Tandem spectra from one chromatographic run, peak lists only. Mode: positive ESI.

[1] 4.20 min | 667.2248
1) mz:97.0754 int:3.0
2) mz:114.1025 int:100.0
3) mz:115.1048 int:6.5
4) mz:313.0709 int:7.6
5) mz:563.2129 int:15.5
6) mz:564.2178 int:4.9
7) mz:622.0280 int:5.1
8) mz:667.2236 int:10.2

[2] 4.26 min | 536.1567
1) mz:87.0449 int:2.2
2) mz:114.1032 int:1.8
3) mz:137.0603 int:4.8
4) mz:147.0441 int:13.0
5) mz:251.1152 int:2.3
6) mz:313.0715 int:2.2
7) mz:362.1020 int:2.9
8) mz:390.0999 int:2.6
9) mz:418.0883 int:3.6
10) mz:419.0940 int:1.9
11) mz:450.1188 int:56.9
12) mz:451.1215 int:18.0
13) mz:452.1331 int:1.8
14) mz:536.1550 int:100.0

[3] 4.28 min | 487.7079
1) mz:84.0826 int:4.0
2) mz:91.0554 int:10.4
3) mz:112.1117 int:11.2
4) mz:119.0492 int:27.1
5) mz:137.0597 int:100.0
6) mz:138.0608 int:10.0
7) mz:147.0434 int:58.5
8) mz:148.0476 int:6.5
9) mz:202.1221 int:11.4
10) mz:206.1174 int:9.9
11) mz:258.1490 int:49.5
12) mz:259.1512 int:9.4
13) mz:320.6555 int:11.4
14) mz:321.1555 int:7.2
15) mz:333.6515 int:4.7
16) mz:342.6516 int:9.5
17) mz:397.6855 int:15.6
18) mz:398.1906 int:9.7
19) mz:410.6770 int:56.4
20) mz:411.1789 int:31.8
21) mz:411.6741 int:16.8
22) mz:487.7089 int:44.5

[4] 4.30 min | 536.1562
1) mz:114.0925 int:5.9
2) mz:114.1022 int:8.6
3) mz:119.0508 int:6.5
4) mz:137.0609 int:18.9
5) mz:147.0470 int:14.5
6) mz:163.0775 int:6.3
7) mz:164.0672 int:5.5
8) mz:178.0870 int:11.4
9) mz:212.1158 int:5.9
10) mz:219.1304 int:6.7
11) mz:233.1429 int:7.7
12) mz:234.1500 int:7.0
13) mz:250.1111 int:5.7
14) mz:251.1128 int:6.3
15) mz:252.1187 int:5.5
16) mz:313.0741 int:7.0
17) mz:372.1747 int:6.2
18) mz:391.1028 int:7.8
19) mz:446.1611 int:6.9
20) mz:450.1172 int:51.3
21) mz:451.1225 int:21.4
22) mz:536.1573 int:100.0

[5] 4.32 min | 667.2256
1) mz:114.1029 int:100.0
2) mz:115.1064 int:9.1
3) mz:163.0388 int:5.0
4) mz:251.1515 int:4.7
5) mz:313.0417 int:3.7
6) mz:313.0714 int:12.1
7) mz:337.1068 int:4.3
8) mz:354.1622 int:4.0
9) mz:504.1663 int:3.9
10) mz:563.2134 int:24.0
11) mz:564.2197 int:11.0
12) mz:622.0247 int:26.9
13) mz:623.0311 int:3.9

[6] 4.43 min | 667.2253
1) mz:114.1027 int:100.0
2) mz:115.1053 int:6.8
3) mz:313.0661 int:5.5
4) mz:563.2115 int:14.3
5) mz:564.2195 int:7.2
6) mz:622.0286 int:15.6

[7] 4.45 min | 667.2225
1) mz:114.1024 int:100.0
2) mz:115.1050 int:9.2
3) mz:313.0648 int:10.8
4) mz:499.2388 int:6.8
5) mz:502.2714 int:5.3
6) mz:563.2183 int:16.7
7) mz:564.2176 int:7.3
8) mz:622.0301 int:48.7
9) mz:623.0331 int:8.3

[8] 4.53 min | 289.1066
1) mz:122.0372 int:6.8
2) mz:133.0274 int:35.0
3) mz:134.0322 int:4.6
4) mz:137.0599 int:100.0
5) mz:138.0656 int:3.6
6) mz:151.0396 int:86.4
7) mz:152.0458 int:4.8
8) mz:165.0539 int:4.6
9) mz:239.0702 int:3.7
10) mz:287.0582 int:7.0

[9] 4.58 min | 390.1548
1) mz:137.0581 int:4.8
2) mz:146.0951 int:4.9
3) mz:176.0729 int:7.8
4) mz:190.0872 int:6.7
5) mz:242.1181 int:16.3
6) mz:256.1001 int:17.0
7) mz:257.0973 int:5.4
8) mz:270.1136 int:70.9
9) mz:271.1162 int:8.7
10) mz:272.1175 int:5.3
11) mz:286.1465 int:5.1
12) mz:298.1093 int:10.8
13) mz:300.1234 int:4.3
14) mz:302.1361 int:20.3
15) mz:303.1470 int:5.6
16) mz:312.1199 int:4.8
17) mz:316.1165 int:32.2
18) mz:317.1198 int:4.6
19) mz:330.1323 int:100.0
20) mz:331.1354 int:24.8
21) mz:358.1320 int:6.3
22) mz:390.1514 int:4.0

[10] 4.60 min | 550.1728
1) mz:137.0604 int:1.9
2) mz:146.0625 int:1.2
3) mz:147.0407 int:1.5
4) mz:164.0685 int:1.2
5) mz:178.0861 int:4.9
6) mz:179.0906 int:1.6
7) mz:206.1118 int:1.2
8) mz:238.1097 int:2.2
9) mz:264.1181 int:1.4
10) mz:266.1423 int:1.2
11) mz:287.0532 int:1.8
12) mz:313.0689 int:15.9
13) mz:314.0742 int:2.1
14) mz:358.1668 int:1.1
15) mz:432.1161 int:1.7
16) mz:464.1329 int:13.6
17) mz:465.1422 int:5.3
18) mz:548.1623 int:1.2
19) mz:550.1703 int:100.0

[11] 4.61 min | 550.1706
1) mz:114.1029 int:4.3
2) mz:178.0863 int:7.8
3) mz:192.0984 int:4.4
4) mz:264.1247 int:5.3
5) mz:313.0712 int:24.6
6) mz:464.1368 int:21.9
7) mz:465.1333 int:9.1
8) mz:548.2355 int:4.7
9) mz:550.1733 int:100.0

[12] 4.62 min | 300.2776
1) mz:188.0699 int:16.4
2) mz:190.0837 int:14.0
3) mz:199.0611 int:21.0
4) mz:214.0858 int:18.3
5) mz:215.0683 int:10.1
6) mz:227.0563 int:48.2
7) mz:228.0638 int:10.3
8) mz:238.0499 int:17.0
9) mz:240.0260 int:13.2
10) mz:241.0708 int:12.6
11) mz:242.0807 int:89.0
12) mz:243.0858 int:18.9
13) mz:255.0555 int:18.9
14) mz:256.0950 int:17.1
15) mz:259.0800 int:11.7
16) mz:270.0762 int:100.0
17) mz:271.0805 int:15.1
18) mz:272.0561 int:24.1
19) mz:274.1058 int:15.3
20) mz:285.0761 int:16.8
21) mz:286.0744 int:9.4
22) mz:287.0776 int:11.3

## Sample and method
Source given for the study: food metagenome
Mass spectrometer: maXis
Study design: Global FoodOmics survey of metabolites in many fruits and vegetables, extracted with ethanol. Each run is a different food item, with no experimental treatment groups, plus blanks and a standard mix.
Preparation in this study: Standard ethanol extraction; C18 reversed-phase UHPLC; Bruker maXis Impact Q-TOF, positive polarity LC-MS/MS.
Extract: ethanol
Material: green olive
Method: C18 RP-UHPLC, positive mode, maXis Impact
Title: GFOP - Food - Plate12 fruit vegetable
Keywords: Global FoodOmics, food, fruit, vegetable, GFOP, metabolome
